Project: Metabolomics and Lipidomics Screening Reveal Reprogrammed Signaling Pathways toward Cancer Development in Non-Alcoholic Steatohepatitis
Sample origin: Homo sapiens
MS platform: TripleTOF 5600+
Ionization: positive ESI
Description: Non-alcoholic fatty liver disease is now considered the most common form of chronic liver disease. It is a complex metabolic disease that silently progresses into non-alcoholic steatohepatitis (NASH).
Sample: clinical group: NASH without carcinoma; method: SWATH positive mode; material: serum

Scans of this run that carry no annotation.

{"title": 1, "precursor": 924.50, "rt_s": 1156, "mz": [503.245, 546.365, 562.330, 563.349, 564.336, 678.396, 690.374, 764.313, 824.262, 825.206, 872.278, 901.513, 901.633, 903.547, 905.493, 906.268, 906.538, 908.028, 908.271, 908.559, 909.308, 909.410, 912.563, 913.571, 915.428, 917.473, 918.538, 919.555, 920.360, 920.545, 920.681, 921.556, 921.625, 921.996, 922.541, 924.510], "intensity": [21, 41, 96, 38, 16, 16, 16, 32, 17, 19, 22, 27, 17, 20, 15, 36, 17, 23, 29, 17, 22, 17, 31, 26, 15, 21, 18, 100, 15, 57, 15, 21, 19, 33, 25, 18]}

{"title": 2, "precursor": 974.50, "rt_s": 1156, "mz": [284.333, 524.373, 546.341, 558.485, 562.325, 563.325, 564.327, 809.210, 820.503, 910.215, 951.520, 952.607, 953.551, 954.168, 956.759, 957.545, 957.985, 958.148, 959.035, 960.590, 961.531, 962.156, 962.415, 963.375, 963.559, 964.548, 965.553, 965.613, 966.568, 968.476, 968.576, 969.882, 970.661], "intensity": [15, 14, 27, 12, 100, 25, 12, 17, 11, 12, 16, 12, 16, 14, 12, 20, 12, 29, 16, 20, 38, 22, 41, 12, 81, 15, 19, 16, 12, 12, 26, 12, 14]}

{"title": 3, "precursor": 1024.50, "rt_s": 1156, "mz": [112.895, 284.333, 503.253, 524.363, 546.354, 547.355, 548.339, 560.329, 562.322, 563.327, 564.325, 565.323, 1001.078, 1002.437, 1003.600, 1007.603, 1008.600, 1008.688, 1009.618, 1010.214, 1013.462, 1014.571, 1014.680, 1014.885, 1017.667, 1018.530, 1019.653, 1021.475, 1021.559], "intensity": [8, 9, 8, 13, 25, 8, 11, 9, 100, 25, 31, 12, 9, 21, 15, 42, 20, 11, 17, 14, 23, 14, 9, 14, 19, 14, 9, 14, 12]}

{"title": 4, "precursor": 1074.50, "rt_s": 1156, "mz": [284.332, 546.349, 562.323, 563.330, 697.218, 796.520, 1051.360, 1051.639, 1051.901, 1052.649, 1053.452, 1053.536, 1053.664, 1053.922, 1054.324, 1054.935, 1055.587, 1055.928, 1057.012, 1059.635, 1059.700, 1060.600, 1062.613, 1064.583, 1064.691, 1065.555, 1065.629, 1065.947, 1066.735, 1066.934, 1067.661, 1067.866, 1070.478, 1070.675, 1072.467, 1072.592], "intensity": [28, 31, 100, 23, 17, 26, 69, 36, 21, 17, 18, 23, 35, 47, 33, 27, 27, 26, 30, 18, 18, 27, 15, 15, 18, 40, 24, 23, 24, 27, 18, 21, 21, 18, 21, 37]}

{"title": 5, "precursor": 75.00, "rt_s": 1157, "mz": [51.023, 53.002, 53.039, 55.056, 56.050, 58.030, 59.051, 60.051, 60.083, 61.039, 69.000, 69.046, 70.066, 72.050, 72.081], "intensity": [4, 12, 5, 5, 3, 6, 100, 9, 3, 6, 2, 20, 8, 4, 2]}

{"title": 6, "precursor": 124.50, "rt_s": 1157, "mz": [53.003, 58.065, 59.050, 59.073, 65.039, 66.042, 72.081, 73.065, 77.040, 80.027, 91.057, 93.034, 94.039, 108.078, 109.068, 115.066, 118.088, 119.089, 121.030, 122.033, 122.095], "intensity": [3, 11, 9, 4, 92, 6, 3, 5, 3, 11, 3, 31, 4, 3, 2, 3, 14, 3, 100, 11, 3]}

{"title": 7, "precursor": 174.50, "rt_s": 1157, "mz": [65.039, 66.042, 79.054, 93.035, 102.091, 121.030, 122.033, 133.066, 135.046, 149.024, 150.028, 151.030, 158.096, 158.153, 162.114, 163.126], "intensity": [16, 4, 3, 5, 3, 23, 7, 2, 4, 100, 23, 4, 2, 14, 2, 2]}

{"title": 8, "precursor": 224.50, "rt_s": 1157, "mz": [57.069, 65.037, 93.033, 121.027, 149.021, 150.024, 159.063, 205.157, 219.172, 220.178], "intensity": [3, 6, 3, 15, 100, 12, 2, 7, 2, 3]}

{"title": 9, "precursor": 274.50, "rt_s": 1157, "mz": [57.069, 60.081, 121.029, 149.022, 150.026, 151.028, 205.086, 206.090], "intensity": [6, 3, 9, 100, 39, 4, 10, 3]}

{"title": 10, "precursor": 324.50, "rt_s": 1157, "mz": [59.060, 81.070, 91.056, 111.119, 112.895, 133.093, 135.119, 147.079, 147.113, 149.024, 199.163, 205.085, 240.267, 261.217, 279.158, 279.231, 280.233, 296.244, 297.241, 298.244, 300.354, 301.140, 302.146, 303.146, 304.297, 305.243, 305.298, 307.218, 308.246, 316.113, 316.281, 317.114, 318.117, 319.112, 319.220, 320.113], "intensity": [4, 2, 4, 2, 4, 3, 3, 9, 3, 14, 3, 5, 4, 4, 8, 26, 6, 2, 12, 2, 4, 68, 14, 3, 12, 5, 3, 2, 3, 2, 2, 100, 31, 20, 5, 3]}

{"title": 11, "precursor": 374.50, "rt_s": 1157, "mz": [111.006, 129.018, 133.088, 139.003, 148.062, 149.024, 163.077, 181.051, 185.081, 186.084, 207.033, 213.077, 223.064, 259.156, 260.163, 267.000, 279.237, 281.052, 287.152, 299.166, 305.242, 331.259, 337.266, 347.254, 349.276, 355.072, 355.285, 356.294, 356.388, 357.393, 359.261, 361.224, 362.225, 365.148, 365.285, 366.302], "intensity": [13, 72, 7, 11, 6, 26, 8, 6, 100, 14, 9, 7, 9, 63, 8, 10, 6, 9, 7, 6, 6, 6, 7, 10, 8, 7, 31, 14, 26, 9, 6, 48, 17, 7, 14, 6]}

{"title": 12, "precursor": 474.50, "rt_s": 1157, "mz": [165.092, 184.075, 221.087, 253.072, 277.220, 309.136, 341.019, 383.209, 387.325, 401.333, 405.338, 409.308, 411.329, 415.327, 427.323, 429.087, 429.340, 435.338, 437.330, 445.120, 445.335, 446.119, 446.337, 447.348, 451.353, 453.239, 455.344, 457.246, 459.180, 459.316, 461.341, 463.346, 464.343, 465.353, 467.349, 469.190], "intensity": [39, 33, 29, 32, 28, 24, 56, 34, 29, 25, 42, 27, 32, 24, 51, 30, 32, 29, 38, 47, 70, 32, 31, 72, 26, 33, 25, 57, 32, 24, 55, 100, 45, 86, 35, 24]}

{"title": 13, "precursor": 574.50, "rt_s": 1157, "mz": [147.080, 149.022, 162.957, 205.086, 227.197, 279.161, 301.142, 302.146, 317.116, 318.119, 319.114, 319.226, 341.306, 403.147, 503.255, 504.259, 505.263, 533.385, 547.376, 550.628, 553.395, 555.371, 557.463, 561.321, 561.480, 562.329, 563.334, 564.328, 565.343, 566.361, 567.372, 569.434, 570.319, 570.422, 571.344, 571.428], "intensity": [4, 6, 5, 5, 8, 12, 88, 16, 100, 25, 11, 3, 4, 7, 20, 5, 3, 3, 4, 5, 4, 6, 4, 6, 4, 77, 36, 16, 15, 7, 6, 4, 3, 6, 4, 4]}

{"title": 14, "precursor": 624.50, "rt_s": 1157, "mz": [184.075, 221.084, 227.200, 281.053, 335.198, 355.070, 356.070, 441.108, 546.345, 562.332, 575.250, 601.355, 603.342, 603.534, 607.371, 608.388, 609.331, 610.184, 611.179, 611.320, 612.180, 613.196, 614.218, 614.449, 615.209, 615.435, 616.174, 617.176, 617.374, 618.163, 619.379, 619.459, 620.291, 620.414, 620.492, 621.374], "intensity": [14, 16, 17, 12, 11, 68, 27, 17, 12, 29, 14, 17, 13, 10, 16, 13, 13, 100, 63, 11, 43, 76, 25, 29, 14, 29, 58, 26, 11, 13, 24, 10, 11, 14, 10, 27]}

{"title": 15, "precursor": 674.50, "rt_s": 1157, "mz": [165.091, 166.094, 184.074, 291.270, 383.207, 399.185, 415.357, 425.343, 426.346, 429.096, 443.354, 444.357, 445.363, 461.365, 462.369, 463.378, 483.347, 499.322, 500.310, 562.333, 616.177, 619.384, 637.404, 654.423, 655.426, 656.423, 657.409, 658.482, 659.379, 660.383, 663.432, 664.460, 665.433, 666.431, 667.427, 674.497], "intensity": [87, 11, 5, 12, 6, 5, 5, 23, 10, 5, 86, 38, 6, 100, 46, 5, 10, 7, 5, 5, 9, 6, 7, 95, 44, 15, 6, 11, 30, 9, 6, 8, 5, 7, 6, 6]}

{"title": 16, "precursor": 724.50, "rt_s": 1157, "mz": [184.073, 227.202, 383.203, 562.324, 644.496, 666.436, 700.425, 701.423, 702.513, 703.371, 703.501, 704.372, 704.570, 705.453, 706.310, 706.451, 706.532, 707.347, 707.464, 709.454, 710.477, 712.412, 713.310, 714.312, 714.410, 715.291, 716.323, 717.562, 718.558, 719.404, 720.456, 720.514, 722.491, 724.501], "intensity": [91, 11, 26, 31, 11, 12, 17, 18, 12, 16, 19, 26, 11, 15, 16, 17, 33, 11, 16, 44, 29, 22, 100, 36, 11, 18, 14, 11, 13, 16, 11, 11, 56, 13]}

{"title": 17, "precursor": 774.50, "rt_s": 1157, "mz": [184.075, 185.077, 399.183, 562.336, 563.331, 737.445, 751.263, 751.435, 756.555, 757.544, 758.222, 758.572, 759.216, 759.578, 760.220, 760.583, 761.584, 762.597, 766.541, 768.577, 770.560], "intensity": [53, 4, 6, 5, 2, 4, 2, 2, 6, 3, 5, 100, 5, 52, 4, 35, 15, 5, 6, 4, 2]}

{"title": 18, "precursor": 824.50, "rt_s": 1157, "mz": [184.074, 562.331, 563.344, 564.305, 566.506, 761.441, 762.451, 800.509, 802.592, 803.480, 804.554, 805.537, 806.568, 807.577, 808.579, 809.228, 809.592, 810.223, 810.598, 811.424, 811.593, 814.591, 815.350, 815.577, 816.582, 817.398, 819.502, 820.526, 821.539, 822.534], "intensity": [63, 33, 10, 10, 9, 19, 8, 11, 9, 9, 34, 14, 90, 56, 95, 11, 39, 10, 100, 10, 66, 9, 8, 9, 15, 11, 10, 90, 47, 47]}

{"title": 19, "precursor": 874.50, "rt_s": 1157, "mz": [284.327, 399.174, 495.233, 546.349, 562.326, 600.465, 604.539, 616.185, 654.539, 676.402, 734.342, 751.255, 850.582, 852.489, 853.427, 853.635, 854.462, 854.570, 855.570, 856.331, 856.493, 858.539, 859.027, 859.484, 859.566, 860.546, 863.527, 865.362, 866.658, 867.458, 868.534, 869.558, 870.554, 871.573, 872.015, 872.428], "intensity": [36, 15, 13, 13, 58, 17, 13, 17, 11, 12, 14, 11, 37, 12, 11, 22, 12, 69, 32, 19, 21, 14, 11, 20, 12, 12, 23, 12, 11, 26, 12, 100, 51, 34, 11, 12]}

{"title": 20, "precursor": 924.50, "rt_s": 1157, "mz": [453.213, 470.575, 503.252, 562.330, 563.333, 564.311, 618.441, 680.394, 692.379, 751.290, 828.196, 887.559, 900.603, 901.022, 901.509, 902.585, 903.156, 903.565, 904.541, 905.524, 906.240, 906.565, 908.244, 908.533, 909.606, 910.593, 912.530, 913.619, 914.559, 915.489, 919.253, 919.533, 920.546, 921.546, 922.019, 922.599], "intensity": [17, 16, 15, 55, 21, 12, 14, 13, 24, 15, 13, 16, 21, 13, 13, 20, 19, 21, 18, 29, 25, 29, 23, 18, 18, 17, 19, 20, 21, 24, 14, 100, 47, 38, 38, 20]}

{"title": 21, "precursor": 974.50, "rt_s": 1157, "mz": [503.261, 546.347, 562.328, 563.332, 564.332, 696.371, 826.260, 828.257, 910.262, 951.546, 952.667, 952.949, 953.417, 954.149, 955.580, 957.410, 957.768, 958.158, 958.539, 959.085, 960.094, 960.174, 961.532, 962.524, 963.435, 963.565, 964.583, 965.599, 968.542, 970.655, 971.535, 971.642], "intensity": [14, 14, 95, 15, 18, 14, 18, 16, 14, 17, 17, 15, 23, 15, 23, 19, 15, 28, 24, 15, 20, 14, 23, 14, 17, 100, 48, 44, 17, 17, 14, 22]}

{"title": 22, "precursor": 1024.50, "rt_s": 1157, "mz": [112.898, 546.357, 562.329, 563.334, 616.167, 638.246, 809.225, 825.154, 896.243, 956.170, 1000.417, 1002.557, 1002.625, 1003.063, 1004.493, 1004.654, 1006.572, 1007.593, 1008.582, 1008.623, 1010.565, 1010.968, 1012.392, 1014.656, 1015.647, 1016.198, 1016.626, 1017.679, 1017.958, 1019.917, 1020.770, 1021.530], "intensity": [9, 24, 100, 22, 11, 10, 10, 13, 14, 12, 16, 19, 9, 9, 17, 11, 14, 27, 17, 9, 13, 18, 13, 33, 14, 11, 14, 9, 9, 17, 11, 13]}

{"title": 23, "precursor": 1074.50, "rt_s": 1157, "mz": [284.338, 546.370, 562.333, 563.332, 564.337, 796.504, 809.217, 820.558, 1036.833, 1051.644, 1052.651, 1053.429, 1053.640, 1053.937, 1054.005, 1054.608, 1054.681, 1054.946, 1055.444, 1055.624, 1055.928, 1055.981, 1056.536, 1057.425, 1059.336, 1060.081, 1061.893, 1063.164, 1064.701, 1065.606, 1065.919, 1067.503, 1067.949, 1069.652, 1070.634, 1072.865], "intensity": [21, 26, 100, 54, 29, 14, 18, 17, 13, 71, 43, 20, 70, 37, 15, 13, 17, 48, 35, 36, 17, 20, 13, 17, 13, 17, 13, 13, 20, 13, 17, 13, 17, 20, 18, 13]}

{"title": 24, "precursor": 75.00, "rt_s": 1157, "mz": [53.001, 53.037, 53.999, 55.053, 58.067, 59.048, 60.049, 61.026, 65.038, 68.049, 69.044], "intensity": [10, 5, 2, 3, 6, 100, 12, 10, 4, 3, 14]}

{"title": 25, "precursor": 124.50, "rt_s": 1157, "mz": [58.066, 59.050, 59.073, 65.039, 66.042, 67.053, 72.081, 73.065, 77.039, 79.055, 80.027, 81.069, 91.056, 93.034, 100.077, 108.081, 109.013, 118.088, 120.082, 121.030, 122.034, 122.099], "intensity": [9, 8, 2, 88, 6, 2, 4, 4, 4, 3, 11, 3, 3, 28, 2, 2, 3, 14, 4, 100, 12, 2]}

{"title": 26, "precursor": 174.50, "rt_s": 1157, "mz": [65.037, 66.041, 80.024, 91.054, 93.032, 93.062, 102.090, 120.082, 121.027, 122.031, 135.044, 135.099, 143.070, 145.075, 149.022, 150.026, 151.026, 158.154, 161.096, 162.107], "intensity": [18, 6, 2, 2, 5, 2, 2, 2, 21, 4, 5, 2, 2, 2, 100, 26, 3, 14, 3, 3]}

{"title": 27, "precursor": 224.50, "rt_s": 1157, "mz": [57.070, 65.039, 93.035, 121.030, 149.024, 150.027, 159.068, 205.160, 207.163, 220.182], "intensity": [3, 6, 3, 17, 100, 18, 2, 7, 2, 3]}

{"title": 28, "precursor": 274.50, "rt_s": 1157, "mz": [57.069, 60.080, 121.028, 149.021, 150.025, 151.027, 205.085, 206.089], "intensity": [6, 3, 10, 100, 43, 4, 11, 4]}

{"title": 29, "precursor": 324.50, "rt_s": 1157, "mz": [59.061, 81.070, 91.054, 95.088, 112.898, 114.895, 121.101, 133.099, 147.082, 147.117, 149.024, 199.172, 205.088, 235.198, 240.266, 261.221, 279.160, 279.234, 280.235, 297.246, 298.246, 301.145, 302.146, 303.146, 304.305, 305.303, 307.245, 311.262, 314.347, 315.200, 317.117, 318.121, 319.115, 319.228, 320.125, 320.230], "intensity": [5, 3, 5, 2, 4, 3, 2, 4, 9, 3, 16, 2, 5, 2, 4, 4, 5, 27, 4, 11, 3, 79, 18, 2, 10, 3, 4, 3, 2, 3, 100, 35, 20, 5, 3, 3]}

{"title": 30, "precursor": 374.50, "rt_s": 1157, "mz": [111.007, 129.017, 139.001, 149.023, 157.012, 163.076, 185.081, 186.085, 207.034, 223.063, 259.154, 260.160, 267.002, 269.139, 281.053, 299.166, 307.269, 317.248, 331.268, 333.278, 335.271, 341.093, 347.267, 349.275, 351.250, 355.076, 355.285, 356.074, 356.291, 356.390, 357.386, 360.322, 361.224, 362.223, 363.243, 365.272], "intensity": [9, 65, 11, 34, 8, 9, 100, 11, 11, 15, 54, 7, 10, 6, 7, 10, 6, 8, 9, 7, 7, 9, 9, 7, 6, 15, 23, 6, 8, 24, 8, 7, 38, 9, 7, 10]}

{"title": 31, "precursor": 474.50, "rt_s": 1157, "mz": [147.066, 181.050, 184.074, 221.086, 253.069, 279.230, 309.132, 341.018, 375.324, 383.206, 385.306, 387.324, 401.300, 403.319, 405.333, 409.313, 411.331, 417.327, 423.349, 427.316, 429.093, 429.335, 433.334, 437.334, 445.125, 445.328, 446.128, 447.343, 448.348, 451.307, 457.274, 459.304, 461.327, 463.340, 465.354, 469.191], "intensity": [23, 30, 32, 20, 67, 22, 56, 61, 29, 69, 24, 47, 31, 23, 76, 25, 23, 20, 26, 34, 38, 42, 31, 26, 57, 83, 22, 69, 21, 22, 59, 31, 31, 100, 63, 24]}

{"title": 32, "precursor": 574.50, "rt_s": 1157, "mz": [147.083, 149.024, 162.957, 184.075, 205.089, 227.202, 279.161, 281.250, 301.143, 302.145, 317.116, 318.119, 319.114, 403.149, 503.254, 533.377, 535.396, 550.633, 551.387, 553.403, 555.261, 557.382, 559.311, 560.395, 561.314, 562.328, 563.332, 564.335, 565.338, 566.357, 567.361, 569.357, 570.423, 571.349, 571.429, 572.391], "intensity": [5, 6, 5, 3, 5, 7, 12, 3, 90, 17, 100, 28, 11, 8, 18, 3, 4, 3, 3, 5, 4, 4, 4, 3, 3, 69, 36, 17, 17, 4, 5, 4, 7, 4, 4, 6]}

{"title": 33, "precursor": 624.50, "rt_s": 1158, "mz": [184.073, 221.082, 227.200, 281.052, 313.280, 355.070, 356.074, 357.069, 562.324, 575.257, 601.369, 602.417, 603.345, 605.362, 606.470, 607.372, 610.181, 611.187, 612.183, 612.548, 613.202, 614.194, 614.454, 615.213, 615.372, 615.454, 616.177, 616.392, 617.177, 617.415, 618.415, 619.378, 619.487, 620.395, 621.344, 621.405], "intensity": [13, 17, 16, 15, 10, 58, 24, 15, 24, 12, 15, 12, 14, 11, 10, 17, 100, 48, 37, 11, 56, 10, 26, 13, 13, 15, 44, 15, 26, 18, 19, 24, 10, 12, 14, 20]}

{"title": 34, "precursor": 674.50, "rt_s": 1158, "mz": [165.092, 166.096, 227.201, 291.269, 341.016, 383.208, 415.355, 425.344, 426.345, 429.095, 443.354, 444.356, 461.365, 462.365, 463.370, 483.348, 499.329, 562.334, 616.184, 619.393, 637.398, 651.400, 654.425, 655.425, 656.430, 657.371, 658.468, 659.374, 660.379, 661.400, 663.438, 664.461, 665.301, 665.423, 666.451, 667.425], "intensity": [97, 14, 6, 13, 6, 6, 7, 26, 8, 9, 89, 37, 100, 42, 8, 16, 8, 7, 8, 7, 8, 8, 98, 62, 19, 10, 12, 32, 14, 9, 7, 6, 5, 7, 15, 7]}

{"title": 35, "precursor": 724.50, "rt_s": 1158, "mz": [184.073, 383.203, 463.343, 562.337, 701.372, 702.391, 702.498, 703.432, 703.531, 704.592, 705.396, 705.572, 706.540, 707.388, 708.481, 709.440, 710.443, 710.515, 711.477, 712.486, 713.300, 714.310, 714.421, 715.321, 715.400, 716.524, 718.387, 718.538, 720.453, 720.518, 721.425, 722.478, 724.492], "intensity": [96, 41, 14, 21, 31, 14, 31, 15, 16, 16, 15, 24, 34, 14, 21, 40, 22, 15, 19, 18, 100, 48, 23, 23, 19, 16, 18, 29, 14, 14, 14, 20, 17]}

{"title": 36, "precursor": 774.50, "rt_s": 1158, "mz": [184.074, 185.077, 399.180, 562.324, 737.458, 751.267, 753.483, 754.478, 756.557, 757.555, 758.575, 759.579, 760.591, 761.583, 762.600, 766.545, 767.548, 768.589, 769.559, 770.515, 771.506, 772.574], "intensity": [54, 4, 4, 4, 3, 3, 3, 2, 5, 4, 100, 53, 37, 11, 3, 7, 3, 4, 2, 3, 3, 4]}

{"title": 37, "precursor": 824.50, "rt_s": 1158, "mz": [184.075, 533.197, 562.333, 563.342, 761.464, 762.472, 787.478, 802.490, 804.553, 805.560, 806.572, 807.581, 808.584, 809.600, 810.595, 811.332, 811.609, 814.506, 815.512, 816.577, 817.494, 818.462, 819.580, 820.524, 821.533, 822.543], "intensity": [71, 9, 25, 8, 19, 8, 8, 10, 15, 18, 76, 47, 88, 44, 77, 9, 39, 10, 7, 13, 17, 17, 9, 100, 52, 43]}

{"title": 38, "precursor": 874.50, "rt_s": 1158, "mz": [284.334, 495.234, 546.340, 562.324, 563.334, 603.542, 616.164, 796.543, 849.633, 850.532, 850.648, 851.505, 852.043, 852.360, 852.617, 853.585, 854.578, 855.521, 855.593, 856.584, 857.437, 859.544, 860.452, 861.464, 861.544, 862.466, 864.511, 864.597, 865.571, 867.532, 868.560, 869.553, 870.066, 870.543, 871.568, 872.529], "intensity": [26, 14, 13, 44, 22, 14, 13, 12, 13, 21, 18, 16, 13, 18, 11, 11, 100, 12, 25, 16, 13, 16, 22, 22, 12, 14, 19, 16, 11, 11, 17, 86, 14, 45, 35, 16]}

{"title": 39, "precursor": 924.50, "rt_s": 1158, "mz": [562.323, 563.329, 754.306, 825.150, 901.487, 902.502, 902.656, 903.544, 906.479, 907.405, 907.622, 908.258, 908.473, 909.536, 910.630, 912.018, 912.246, 913.578, 915.083, 917.521, 919.529, 920.548, 920.611, 920.675, 921.424, 921.535, 922.016, 922.539, 922.663, 922.972], "intensity": [41, 25, 16, 13, 14, 28, 10, 27, 14, 14, 21, 16, 26, 17, 13, 12, 14, 16, 12, 12, 100, 48, 26, 12, 14, 21, 33, 40, 19, 19]}

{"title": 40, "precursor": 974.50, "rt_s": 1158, "mz": [495.243, 546.340, 547.248, 562.327, 563.341, 564.329, 676.416, 694.386, 810.229, 862.217, 920.187, 950.597, 953.654, 956.176, 959.063, 959.613, 960.152, 961.597, 962.153, 962.604, 963.565, 963.619, 964.477, 964.588, 965.473, 965.566, 966.448, 967.536, 968.427, 968.575, 969.469, 970.309, 970.490, 970.568, 972.107], "intensity": [20, 36, 23, 100, 40, 34, 26, 23, 33, 26, 20, 51, 26, 27, 24, 24, 19, 21, 24, 20, 83, 29, 40, 77, 31, 38, 21, 41, 24, 48, 27, 24, 21, 21, 24]}
